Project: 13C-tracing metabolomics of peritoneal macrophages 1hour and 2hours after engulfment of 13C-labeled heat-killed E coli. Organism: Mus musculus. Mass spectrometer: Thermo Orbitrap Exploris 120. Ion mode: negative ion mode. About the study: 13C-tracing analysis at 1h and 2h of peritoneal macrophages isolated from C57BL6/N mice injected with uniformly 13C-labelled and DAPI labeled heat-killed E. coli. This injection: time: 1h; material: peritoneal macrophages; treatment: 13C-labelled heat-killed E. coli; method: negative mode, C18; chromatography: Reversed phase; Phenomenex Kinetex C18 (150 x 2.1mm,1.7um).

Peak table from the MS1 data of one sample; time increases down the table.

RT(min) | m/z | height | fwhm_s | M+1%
1.84 | 135.045 | 2.0e5 | 4 | -
1.84 | 662.360 | 1.1e5 | 2 | -
1.84 | 359.974 | 9.8e4 | 4 | -
1.84 | 365.939 | 9.6e4 | 4 | -
1.85 | 112.986 | 9.0e5 | 4 | -
1.85 | 261.026 | 3.2e5 | 6 | -
1.85 | 330.676 | 2.5e5 | 1 | -
1.85 | 363.203 | 1.0e5 | 3 | -
1.86 | 315.181 | 6.6e5 | 2 | 18
1.86 | 368.977 | 3.4e5 | 2 | -
1.86 | 482.262 | 2.6e5 | 1 | 34
1.86 | 342.101 | 2.0e5 | 1 | -
1.86 | 102.957 | 1.6e5 | 7 | -
1.86 | 99.045 | 1.3e5 | 7 | -
1.86 | 349.073 | 1.3e5 | 9 | -
1.86 | 264.158 | 9.5e4 | 2 | -
1.86 | 412.966 | 4.4e5 | 1 | -
1.86 | 310.164 | 2.6e5 | 2 | -
1.86 | 165.041 | 2.2e5 | 2 | -
1.86 | 300.135 | 1.9e5 | 1 | -
1.86 | 253.108 | 9.7e4 | 4 | -
1.86 | 165.837 | 9.6e4 | 8 | -
1.86 | 363.943 | 9.2e4 | 4 | -
1.87 | 253.093 | 4.5e5 | 9 | -
1.87 | 92.928 | 1.9e5 | 6 | -
1.87 | 278.153 | 1.6e5 | 2 | -
1.87 | 361.150 | 1.3e5 | 3 | -
1.87 | 146.966 | 1.1e5 | 6 | -
1.87 | 315.145 | 1.0e5 | 5 | -
1.87 | 515.213 | 9.0e4 | 1 | -
1.87 | 161.100 | 8.3e5 | 4 | -
1.87 | 201.150 | 6.3e5 | 2 | 12
1.87 | 201.113 | 1.5e5 | 2 | -
1.87 | 155.071 | 1.4e5 | 9 | -
1.87 | 301.129 | 1.4e5 | 3 | -
1.87 | 327.164 | 1.3e5 | 3 | -
1.87 | 271.155 | 1.1e5 | 8 | -
1.87 | 321.081 | 1.0e5 | 6 | -
1.87 | 267.160 | 1.0e5 | 5 | -
1.87 | 655.238 | 1.0e5 | 1 | -
1.87 | 335.111 | 4.3e5 | 2 | -
1.87 | 313.114 | 3.7e5 | 9 | -
1.87 | 381.116 | 1.7e5 | 1 | -
1.87 | 337.018 | 1.4e5 | 6 | -
1.88 | 127.001 | 8.0e5 | 8 | -
1.88 | 587.308 | 1.6e5 | 1 | -
1.88 | 201.906 | 1.3e5 | 5 | -
1.88 | 320.190 | 1.1e5 | 2 | -
1.88 | 144.045 | 3.6e5 | 2 | 14
1.88 | 335.021 | 3.3e5 | 6 | -
1.88 | 182.989 | 2.5e5 | 4 | -
1.88 | 160.038 | 1.3e5 | 25 | -
1.88 | 284.103 | 1.0e5 | 8 | -
1.88 | 485.682 | 9.9e4 | 2 | -
1.88 | 271.119 | 9.1e4 | 6 | -
1.89 | 253.145 | 8.6e5 | 2 | 16
1.89 | 345.050 | 6.4e5 | 8 | 14
1.89 | 273.075 | 2.1e5 | 9 | -
1.89 | 347.171 | 1.6e5 | 2 | -
1.89 | 238.098 | 1.6e5 | 7 | -
1.89 | 174.887 | 1.5e5 | 6 | -
1.89 | 462.963 | 1.5e5 | 1 | -
1.89 | 256.846 | 1.4e5 | 6 | -
1.89 | 265.142 | 1.0e5 | 2 | -
1.89 | 359.066 | 6.7e5 | 7 | 12
1.89 | 222.121 | 6.3e5 | 10 | -
1.89 | 295.137 | 2.4e5 | 3 | -
1.89 | 209.155 | 2.4e5 | 2 | -
1.89 | 239.129 | 1.5e5 | 2 | -
1.89 | 341.179 | 1.3e5 | 4 | -
1.89 | 94.925 | 1.3e5 | 6 | -
1.90 | 283.104 | 9.1e5 | 10 | -
1.90 | 392.977 | 1.2e5 | 2 | -
1.90 | 275.072 | 1.0e5 | 8 | -
1.90 | 705.298 | 7.7e5 | 2 | 43
1.90 | 297.120 | 4.9e5 | 9 | 13
1.90 | 283.137 | 4.2e5 | 2 | 16
1.90 | 534.985 | 3.8e5 | 1 | -
1.90 | 506.989 | 2.0e5 | 2 | -
1.90 | 239.067 | 1.8e5 | 2 | -
1.90 | 287.223 | 1.6e5 | 3 | -
1.90 | 305.033 | 1.2e5 | 6 | -
1.90 | 289.070 | 1.2e5 | 8 | -
1.90 | 94.981 | 1.1e5 | 10 | -
1.90 | 118.933 | 9.1e4 | 12 | -
1.90 | 119.947 | 9.0e4 | 6 | -
1.91 | 329.197 | 1.6e5 | 2 | -
1.91 | 351.217 | 1.2e5 | 4 | -
1.91 | 442.993 | 1.1e5 | 2 | -
1.91 | 138.020 | 3.2e5 | 3 | -
1.91 | 601.323 | 2.6e5 | 2 | 50
1.91 | 568.362 | 2.4e5 | 9 | 40
1.91 | 118.927 | 2.3e5 | 1 | -
1.91 | 169.087 | 2.1e5 | 7 | -
1.91 | 256.192 | 1.4e5 | 2 | -
1.92 | 282.207 | 4.6e5 | 2 | -
1.92 | 595.289 | 4.4e5 | 2 | 37
1.92 | 295.086 | 3.0e5 | 10 | -
1.92 | 160.936 | 2.0e5 | 24 | -
1.92 | 129.092 | 4.4e5 | 4 | -
1.92 | 366.221 | 3.7e5 | 6 | -
1.92 | 544.268 | 2.5e5 | 2 | -
1.92 | 520.268 | 2.0e5 | 2 | -
1.92 | 177.092 | 1.9e5 | 2 | -
1.92 | 643.289 | 1.8e5 | 1 | -
1.92 | 68.810 | 1.7e5 | 1 | -
1.92 | 277.145 | 6.4e5 | 2 | 19
1.92 | 309.153 | 5.5e5 | 2 | 22
1.92 | 329.233 | 4.4e5 | 2 | 17
1.92 | 258.153 | 3.6e5 | 3 | -
1.92 | 307.159 | 3.4e5 | 2 | -
1.92 | 197.808 | 3.0e5 | 3 | -
1.92 | 411.232 | 2.3e5 | 2 | -
1.92 | 150.002 | 2.1e5 | 2 | -
1.92 | 153.869 | 2.0e5 | 7 | -
1.92 | 389.292 | 1.9e5 | 4 | -
1.92 | 382.131 | 1.8e5 | 2 | -
1.92 | 208.105 | 1.6e5 | 6 | -
1.92 | 681.335 | 1.4e5 | 2 | -
1.92 | 719.214 | 1.1e5 | 2 | -
1.92 | 163.840 | 1.0e5 | 7 | -
1.93 | 365.140 | 6.1e5 | 2 | 16
1.93 | 397.078 | 4.9e5 | 2 | -
1.93 | 355.112 | 4.5e5 | 2 | 18
1.93 | 223.118 | 4.5e5 | 10 | -
1.93 | 195.811 | 2.9e5 | 3 | -
1.93 | 194.987 | 2.9e5 | 2 | -
1.93 | 437.071 | 2.0e5 | 2 | -
1.93 | 595.313 | 1.8e5 | 1 | -
1.93 | 481.257 | 1.6e5 | 2 | -
1.93 | 199.805 | 1.5e5 | 4 | -
1.93 | 365.073 | 1.4e5 | 1 | -
1.93 | 74.289 | 1.3e5 | 1 | -
1.93 | 381.136 | 1.2e5 | 2 | -
1.93 | 155.866 | 1.1e5 | 8 | -
1.93 | 143.071 | 9.8e4 | 19 | -
1.93 | 221.114 | 9.2e4 | 6 | -
1.93 | 199.134 | 6.8e5 | 5 | 13
1.93 | 791.334 | 5.7e5 | 2 | 40
1.93 | 617.295 | 1.8e5 | 1 | -
1.93 | 257.133 | 1.6e5 | 12 | -
1.93 | 705.426 | 1.6e5 | 2 | -
1.93 | 333.136 | 1.2e5 | 1 | -
1.93 | 212.131 | 1.2e5 | 10 | -
1.93 | 255.822 | 9.6e4 | 3 | -
1.94 | 497.129 | 1.4e5 | 12 | -
1.94 | 275.169 | 1.3e5 | 2 | -
1.94 | 251.114 | 1.2e5 | 5 | -
1.94 | 284.107 | 1.0e5 | 9 | -
1.94 | 159.939 | 9.1e4 | 5 | -
1.94 | 621.306 | 3.0e5 | 2 | 33
1.94 | 561.293 | 2.1e5 | 1 | -
1.94 | 321.174 | 2.0e5 | 2 | -
1.94 | 383.044 | 2.0e5 | 2 | -
1.94 | 543.445 | 1.6e5 | 1 | -
1.94 | 443.066 | 1.1e5 | 3 | -
1.94 | 490.130 | 1.1e5 | 4 | -
1.94 | 97.328 | 9.1e4 | 5 | -
1.94 | 177.095 | 9.0e4 | 3 | -
1.95 | 257.176 | 4.3e5 | 2 | -
1.95 | 496.268 | 3.0e5 | 2 | 37
1.95 | 223.125 | 1.2e5 | 8 | -
1.95 | 571.289 | 5.4e5 | 2 | -
1.95 | 655.198 | 5.4e5 | 1 | 36
1.95 | 323.169 | 5.2e5 | 2 | 24
1.95 | 183.012 | 2.4e5 | 3 | -
1.95 | 607.198 | 2.3e5 | 1 | -
1.95 | 396.146 | 1.4e5 | 2 | -
1.96 | 623.345 | 1.0e6 | 1 | 41
1.96 | 279.164 | 9.4e5 | 2 | -
1.96 | 216.854 | 8.5e5 | 5 | -
1.96 | 369.127 | 6.4e5 | 2 | 20
1.96 | 645.327 | 5.6e5 | 1 | 39
1.96 | 77.792 | 3.5e5 | 2 | -
1.96 | 522.284 | 2.7e5 | 2 | -
1.96 | 234.820 | 2.5e5 | 2 | -
1.96 | 255.160 | 2.0e5 | 7 | -
1.96 | 217.854 | 1.9e5 | 5 | -
1.96 | 631.198 | 1.7e5 | 2 | -
1.96 | 609.329 | 1.6e5 | 2 | -
1.96 | 214.859 | 1.3e5 | 5 | -
1.96 | 583.381 | 1.3e5 | 9 | -
1.96 | 316.779 | 1.2e5 | 2 | -
1.96 | 379.156 | 9.0e5 | 2 | 21
1.96 | 597.305 | 8.7e5 | 2 | 33
1.96 | 236.105 | 5.9e5 | 1 | -
1.96 | 270.208 | 5.4e5 | 2 | 16
1.96 | 719.441 | 5.1e5 | 2 | 49
1.96 | 343.212 | 4.0e5 | 2 | -
1.96 | 877.371 | 3.9e5 | 2 | 49
1.96 | 329.153 | 3.7e5 | 1 | -
1.96 | 695.351 | 3.5e5 | 2 | 52
1.96 | 451.087 | 2.0e5 | 2 | -
1.96 | 572.301 | 1.9e5 | 1 | -
1.96 | 375.277 | 1.9e5 | 5 | -
1.96 | 152.035 | 1.8e5 | 2 | -
1.96 | 434.237 | 1.8e5 | 2 | -
1.96 | 211.134 | 1.5e5 | 8 | -
1.96 | 356.172 | 1.2e5 | 1 | -
1.96 | 211.127 | 9.7e5 | 10 | -
